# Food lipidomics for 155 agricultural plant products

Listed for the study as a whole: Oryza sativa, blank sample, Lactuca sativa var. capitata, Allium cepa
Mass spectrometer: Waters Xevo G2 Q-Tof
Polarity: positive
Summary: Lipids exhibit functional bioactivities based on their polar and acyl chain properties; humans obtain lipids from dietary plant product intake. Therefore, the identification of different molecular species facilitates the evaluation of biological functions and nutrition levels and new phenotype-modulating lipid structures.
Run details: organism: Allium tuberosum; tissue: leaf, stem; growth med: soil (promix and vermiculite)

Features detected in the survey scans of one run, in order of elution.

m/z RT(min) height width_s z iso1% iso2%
431.306 3.22 1.1e3 8 - - -
331.268 3.22 1.0e3 5 2 30 -
142.024 3.22 7.2e2 5 - - -
775.555 3.22 7.1e2 6 - - -
948.636 3.22 5.5e2 4 - - -
804.558 3.22 4.9e2 7 - - -
828.606 3.23 1.5e3 6 - - -
147.932 3.23 7.9e2 53 - - -
949.626 3.23 4.8e2 5 1 44 -
617.448 3.23 3.5e2 7 - - -
862.482 3.23 3.3e2 6 - - -
813.538 3.23 2.5e2 7 - - -
429.369 3.24 1.5e3 4 - - -
926.584 3.24 9.0e2 4 - - -
814.568 3.24 4.7e2 6 - - -
848.537 3.24 2.7e2 6 - - -
479.376 3.24 2.6e2 8 - - -
661.555 3.26 4.8e2 6 - - -
842.531 3.26 4.0e2 3 - - -
855.518 3.27 1.6e3 4 - - -
371.319 3.27 4.9e2 3 - - -
426.361 3.27 4.4e2 3 - - -
924.555 3.27 3.4e2 3 - - -
891.583 3.27 3.1e2 4 - - -
167.035 3.27 1.1e3 15 - - -
775.571 3.27 9.8e2 2 - - -
393.288 3.27 7.9e2 1 - - -
778.555 3.27 5.6e2 2 - - -
149.935 3.27 4.9e2 7 - - -
782.478 3.27 4.2e2 2 - - -
892.588 3.27 3.1e2 1 - - -
798.548 3.28 1.0e3 4 - - -
668.447 3.28 7.2e2 2 - - -
402.284 3.28 6.3e2 3 - - -
710.475 3.28 4.4e2 12 - - -
435.347 3.28 4.0e2 2 - - -
712.482 3.28 3.4e2 1 - - -
715.507 3.28 3.3e2 6 - - -
429.796 3.28 3.0e2 8 - - -
423.808 3.28 2.9e2 3 - - -
613.445 3.28 2.8e2 2 - - -
864.571 3.28 2.7e2 2 - - -
790.561 3.28 1.1e3 2 - - -
833.527 3.28 9.3e2 6 1 49 -
828.578 3.28 8.2e2 6 1 68 -
806.544 3.28 7.1e2 2 - - -
581.473 3.28 6.8e2 4 - - -
803.558 3.28 5.5e2 2 1 78 -
759.562 3.28 4.4e2 2 1 34 -
448.331 3.28 3.6e2 2 - - -
923.542 3.28 3.0e2 3 - - -
791.530 3.29 1.6e3 2 - - -
806.482 3.29 5.1e2 6 - - -
780.557 3.29 4.4e2 2 - - -
716.507 3.29 3.4e2 6 - - -
384.362 3.29 1.0e3 1 - - -
802.576 3.29 9.4e2 5 - - -
752.541 3.29 8.0e2 4 - - -
190.954 3.29 7.7e2 4 - - -
667.432 3.29 6.9e2 3 - - -
714.506 3.29 5.9e2 5 - - -
801.552 3.29 4.5e2 4 - - -
720.488 3.29 3.7e2 5 - - -
426.349 3.29 3.6e2 3 - - -
756.504 3.29 2.8e2 3 - - -
521.117 3.30 8.1e2 4 - - -
792.515 3.30 5.9e2 4 - - -
758.568 3.30 5.5e2 4 - - -
825.583 3.30 4.1e2 3 - - -
805.511 3.30 3.9e2 2 - - -
318.301 3.30 3.4e2 9 - - -
803.594 3.30 2.8e2 1 - - -
793.554 3.30 7.8e2 4 - - -
816.572 3.30 6.7e2 3 - - -
775.557 3.30 6.4e2 3 - - -
782.566 3.30 5.0e2 4 1 56 -
830.590 3.30 4.8e2 7 - - -
853.602 3.30 4.2e2 5 - - -
337.273 3.30 3.4e2 2 - - -
129.102 3.30 2.7e2 7 - - -
793.539 3.31 1.0e3 7 - - -
702.216 3.31 8.0e2 4 - - -
792.553 3.31 4.2e2 3 - - -
789.468 3.31 3.7e2 3 - - -
606.490 3.31 2.8e2 2 - - -
769.554 3.31 2.7e2 3 - - -
817.555 3.31 1.1e3 6 - - -
800.561 3.31 8.2e2 7 - - -
739.490 3.31 6.7e2 4 - - -
787.582 3.31 5.9e2 4 - - -
704.215 3.31 4.5e2 2 - - -
582.208 3.31 4.5e2 2 - - -
118.086 3.31 4.5e2 3 - - -
688.482 3.31 3.1e2 2 - - -
790.544 3.32 1.4e3 4 - - -
753.547 3.32 7.8e2 3 - - -
590.479 3.32 6.3e2 3 - - -
797.552 3.32 4.4e2 3 - - -
815.528 3.32 3.9e2 5 - - -
794.571 3.32 3.3e2 3 - - -
